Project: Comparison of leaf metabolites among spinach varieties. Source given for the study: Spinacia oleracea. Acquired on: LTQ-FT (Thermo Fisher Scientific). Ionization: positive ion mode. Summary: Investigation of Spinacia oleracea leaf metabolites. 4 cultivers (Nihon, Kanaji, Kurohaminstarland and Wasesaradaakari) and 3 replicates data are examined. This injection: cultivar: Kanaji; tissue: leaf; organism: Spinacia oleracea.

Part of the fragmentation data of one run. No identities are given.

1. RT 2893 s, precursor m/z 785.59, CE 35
masses: [686.17, 602.57, 601.48, 594.42, 553.03, 525.30, 523.20, 522.28, 521.48, 520.37, 505.34, 504.35, 503.49, 502.28, 389.48, 267.22]
heights: [12, 40, 23, 4, 8, 6, 10, 79, 29, 68, 78, 37, 8, 100, 9, 6]

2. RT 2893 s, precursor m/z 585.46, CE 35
masses: [567.45, 549.37, 531.50, 529.44, 515.50, 511.38, 503.33, 501.47, 493.32, 489.49, 487.40, 475.37, 473.50, 461.34, 457.33, 447.24, 395.34, 383.30, 381.42, 379.22, 361.41, 355.38, 351.37, 341.42, 337.40, 335.29, 333.30, 313.39, 309.25, 281.34, 279.28, 241.30, 213.14, 199.26]
heights: [100, 13, 4, 6, 6, 22, 5, 8, 52, 4, 9, 20, 6, 7, 4, 5, 4, 3, 4, 3, 3, 3, 3, 3, 8, 5, 6, 4, 5, 4, 3, 3, 3, 5]

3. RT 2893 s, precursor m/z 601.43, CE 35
masses: [583.32, 565.30, 547.38, 527.34, 509.39, 491.39, 435.39, 425.29, 421.32, 399.01, 393.28, 377.33, 375.30, 359.33, 357.21, 301.28, 299.37, 287.22, 286.29, 285.20, 251.26, 239.26, 221.15, 209.23, 203.17, 189.26, 181.29]
heights: [100, 16, 5, 5, 38, 19, 4, 4, 4, 4, 16, 4, 5, 3, 4, 10, 4, 4, 4, 3, 4, 4, 31, 3, 3, 3, 4]

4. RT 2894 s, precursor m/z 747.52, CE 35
masses: [729.35, 711.40, 693.44, 675.67, 669.45, 651.52, 637.29, 627.40, 597.49, 585.37, 583.50, 567.73, 503.40, 479.29, 461.36, 433.23, 405.29, 387.52, 307.32]
heights: [41, 23, 14, 3, 15, 3, 4, 3, 6, 100, 7, 4, 4, 5, 6, 7, 3, 3, 8]

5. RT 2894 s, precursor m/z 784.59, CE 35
masses: [686.40, 643.46, 601.34, 522.33, 520.32, 504.38, 502.31, 341.47, 319.41]
heights: [5, 9, 22, 32, 38, 70, 100, 6, 9]

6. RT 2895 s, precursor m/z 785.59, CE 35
masses: [644.57, 615.56, 601.17, 523.31, 522.42, 521.64, 520.25, 505.42, 504.49, 503.62, 502.41, 343.40, 331.12, 307.40]
heights: [7, 8, 3, 9, 15, 9, 47, 17, 100, 27, 36, 11, 5, 12]

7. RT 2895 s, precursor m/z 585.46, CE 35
masses: [567.35, 549.36, 531.53, 529.28, 515.32, 511.38, 501.36, 493.40, 489.37, 487.31, 477.38, 475.42, 473.25, 463.46, 461.37, 457.28, 437.34, 423.35, 409.21, 405.38, 395.28, 381.33, 373.22, 367.36, 351.34, 345.39, 341.30, 337.39, 335.29, 333.26, 327.18, 315.27, 309.25, 307.30, 305.35, 213.19]
heights: [100, 8, 5, 6, 9, 23, 6, 53, 8, 6, 3, 22, 5, 4, 9, 4, 4, 4, 4, 4, 4, 4, 4, 3, 4, 4, 4, 4, 5, 6, 4, 4, 7, 4, 3, 3]

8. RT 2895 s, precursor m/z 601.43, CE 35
masses: [583.32, 565.39, 509.34, 491.29, 435.47, 425.22, 421.29, 403.29, 399.22, 393.21, 377.45, 375.35, 357.27, 347.90, 301.37, 300.15, 299.26, 287.16, 286.33, 285.37, 247.28, 221.26, 209.15, 207.29, 183.22]
heights: [100, 16, 38, 24, 4, 4, 8, 4, 4, 8, 4, 9, 4, 3, 6, 5, 4, 7, 5, 4, 4, 25, 7, 5, 4]

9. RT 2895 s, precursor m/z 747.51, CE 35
masses: [729.24, 726.11, 711.29, 693.31, 675.22, 669.24, 627.26, 609.45, 601.24, 597.31, 585.37, 583.43, 567.30, 479.22, 461.46, 405.30, 373.36, 335.22]
heights: [59, 3, 15, 13, 8, 10, 8, 4, 4, 5, 100, 5, 4, 4, 4, 6, 4, 4]

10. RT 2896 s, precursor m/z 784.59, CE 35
masses: [522.34, 520.10, 504.02, 502.30, 387.14]
heights: [28, 53, 53, 100, 23]

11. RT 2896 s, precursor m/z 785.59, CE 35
masses: [643.83, 602.80, 602.16, 601.27, 553.44, 523.32, 522.23, 520.60, 507.13, 505.29, 504.17, 503.53, 502.64, 476.13, 470.38, 446.41, 330.97, 323.23, 317.61, 303.33, 261.20]
heights: [16, 25, 14, 23, 9, 35, 100, 40, 5, 23, 86, 30, 40, 19, 21, 14, 7, 7, 11, 9, 4]

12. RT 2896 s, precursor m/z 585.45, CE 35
masses: [567.46, 549.37, 543.42, 529.52, 515.43, 511.43, 501.43, 493.40, 489.30, 487.27, 475.41, 473.33, 461.34, 459.27, 457.37, 447.34, 423.37, 405.33, 395.33, 383.28, 381.25, 369.40, 337.29, 335.28, 327.30, 313.39, 309.14, 307.26, 295.39, 259.31, 255.40, 227.29, 215.30, 213.20, 199.20, 185.03]
heights: [100, 11, 5, 9, 6, 27, 4, 59, 6, 8, 25, 6, 8, 6, 4, 5, 4, 5, 6, 5, 6, 4, 7, 7, 7, 4, 8, 7, 5, 4, 5, 4, 4, 4, 4, 4]
